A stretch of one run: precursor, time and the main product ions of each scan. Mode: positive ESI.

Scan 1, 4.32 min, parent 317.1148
317.1156 100
256.9579 10
256.9715 7
282.2416 3
196.9113 3
196.9450 3
216.0694 2
128.9457 2
59.0634 2

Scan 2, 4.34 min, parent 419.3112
419.3131 100
149.0227 72
293.1818 26
127.1467 17
275.1621 17
71.0860 11
85.1023 11
167.0379 6
275.1802 3
57.0696 3
59.0612 2
235.0726 2
57.0779 2
71.0937 2

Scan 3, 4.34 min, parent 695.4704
695.4749 100
219.1746 48
580.5369 30
566.3208 4
622.3831 2
163.1186 2
184.0736 2
639.3405 2
580.5038 1
59.0623 1

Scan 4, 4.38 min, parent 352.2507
74.0982 100
352.2518 73
335.2960 7
269.1689 6
270.2873 6
310.1798 6
317.2039 6
335.1747 5
270.2717 4
251.1441 4
209.1353 3
269.1266 3
59.0635 3
335.1992 3

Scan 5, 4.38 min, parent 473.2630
473.2666 100
413.2679 23
59.0624 14
415.2795 3
414.2690 2
195.0663 1
414.2809 1
301.1363 1
88.1137 1
471.7382 1
456.2757 1
456.3360 1
455.3386 1
249.0180 1

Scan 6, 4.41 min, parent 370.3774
370.3750 100
353.3388 60
59.0631 35
88.1146 13
201.9565 12
312.3183 11
143.0844 6
199.1393 6
353.2555 6
309.9701 6
227.1254 5
115.0732 5
102.0952 4
99.0780 3

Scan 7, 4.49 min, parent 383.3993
301.1419 100
383.4004 40
338.3395 5
339.0020 4
81.0702 4
366.3409 3
282.1512 2

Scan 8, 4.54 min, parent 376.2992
376.2982 100
341.3021 32
359.3165 23
315.9964 7
341.2586 6
293.0939 5
256.9690 4
359.3425 4
267.2643 2
359.2523 1
88.1107 1
57.0800 1
153.0890 1
109.0991 1

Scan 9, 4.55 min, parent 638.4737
621.3088 100
301.1424 19
638.4668 6
582.1032 4
377.0921 3
321.0315 3

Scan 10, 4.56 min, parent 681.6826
621.3046 100
344.3458 100
681.6888 41
608.3968 41
664.4512 34
621.3636 26
185.0754 14
59.0641 11
60.0692 4

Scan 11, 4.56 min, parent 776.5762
776.5732 100
184.0730 11
758.5669 11
386.4010 5
742.5501 1
185.0786 1
219.1760 1
635.5304 1
386.2568 1
368.3928 1

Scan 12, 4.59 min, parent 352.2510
74.0974 100
270.2829 8
279.0994 8
310.1859 7
317.1512 6
310.1678 6
335.2357 4
59.0606 4
251.1052 3
149.0182 3
308.1830 2

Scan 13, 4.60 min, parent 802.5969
802.5884 100
784.5781 20
184.0736 10
412.4126 3
643.5225 1
413.2679 1
785.5325 1
784.6467 1
744.5073 1
178.1226 1
643.5543 1
784.5060 1
661.4733 1

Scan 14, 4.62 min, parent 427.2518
427.2500 100
179.0011 17
247.0648 12
164.9865 11
329.1405 5
88.1144 3
409.3766 3
383.1753 3
59.0612 2
347.1558 2
261.0779 2
189.0938 1
185.1148 1
261.0923 1

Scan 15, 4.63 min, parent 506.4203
88.1127 100
506.4182 100
377.0946 41
489.2227 40
433.2644 25
433.1625 23
489.3116 21
321.0360 19
321.1186 11
377.1819 5
321.0192 4
116.1054 3
116.1409 3
377.1182 3

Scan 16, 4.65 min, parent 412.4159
412.4131 100
394.4074 41
376.3950 10
395.4114 2
394.3527 2
394.3642 2
350.3975 2
121.1050 1
60.0436 1
161.1296 1
218.2006 1
111.1137 1
193.1940 1
395.2879 1

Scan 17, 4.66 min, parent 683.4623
623.3146 100
622.3103 18
567.2517 15
511.1929 11
624.4346 8
510.1882 7
566.2427 5
500.4400 4
455.1281 2
643.2921 2
621.3294 2
509.1906 2
336.1820 2

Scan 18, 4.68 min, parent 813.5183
813.5200 100
595.3474 15
377.1770 14
219.1737 8
628.5341 8
184.0709 5
539.2782 4
795.5369 3
795.5847 3
757.4621 3
248.1632 2
627.5256 2
643.2956 1
645.2877 1

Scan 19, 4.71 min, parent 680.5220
621.3115 100
59.0633 38
509.1862 18
565.2463 16
680.5284 11
184.0730 11
622.3132 5
335.1785 4
453.1248 4
60.0656 3
678.2071 2
279.1140 2

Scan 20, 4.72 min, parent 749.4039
749.4107 100
184.0730 100
129.1019 47
185.0789 15
87.0555 9
747.1569 8
643.3095 8
731.5377 7
708.2350 6
497.3368 5
129.1388 4

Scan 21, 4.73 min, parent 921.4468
643.2932 100
921.4480 58
301.1409 16

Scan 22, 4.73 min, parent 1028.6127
621.3132 100
638.3360 42
1028.6151 18
565.2494 7
509.1874 4
391.2863 3

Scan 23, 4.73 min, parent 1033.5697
1033.5723 100
643.2945 72
413.2681 35
412.4186 5
413.4240 3

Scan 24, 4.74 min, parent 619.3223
478.4323 100
196.1701 8

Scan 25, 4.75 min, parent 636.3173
184.0721 100
621.2983 68
509.1896 52
621.3313 48
495.4290 43
495.4601 32
565.2515 29
619.3147 24
453.1303 21
636.3259 12
212.1658 11
139.1472 9
249.2172 8

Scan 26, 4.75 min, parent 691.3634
691.3625 100
413.2628 14
71.0629 11
184.0714 4
301.1378 4
69.0458 1

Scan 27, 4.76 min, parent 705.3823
357.0686 100
373.0992 96
356.0729 91
372.1063 87
358.0704 85
432.0861 83
448.1155 75
374.1004 75
645.2962 74
447.1206 66
431.0822 58
355.0720 53
371.1012 51
343.0171 45

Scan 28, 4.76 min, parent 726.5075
726.5045 100
644.2917 44
685.2364 18
184.0720 14
585.4849 3
643.2947 2
625.3293 2
624.3135 2
621.3223 2
623.3135 1
691.5074 1
667.4339 1
341.3069 1

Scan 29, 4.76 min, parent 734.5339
734.5330 100
621.3102 38
593.5095 10
184.0736 10
575.4955 6
676.5023 3
114.0945 2
509.1934 2
509.1673 2
565.2441 1
433.1505 1
339.2799 1
716.5168 1
113.0706 1

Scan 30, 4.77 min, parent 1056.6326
621.3107 100
638.3414 44
1056.6445 26
565.2534 6
666.3611 4
509.1778 3
509.1992 3

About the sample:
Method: positive mode QTOF lipidomics
Run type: pooled QC
Study: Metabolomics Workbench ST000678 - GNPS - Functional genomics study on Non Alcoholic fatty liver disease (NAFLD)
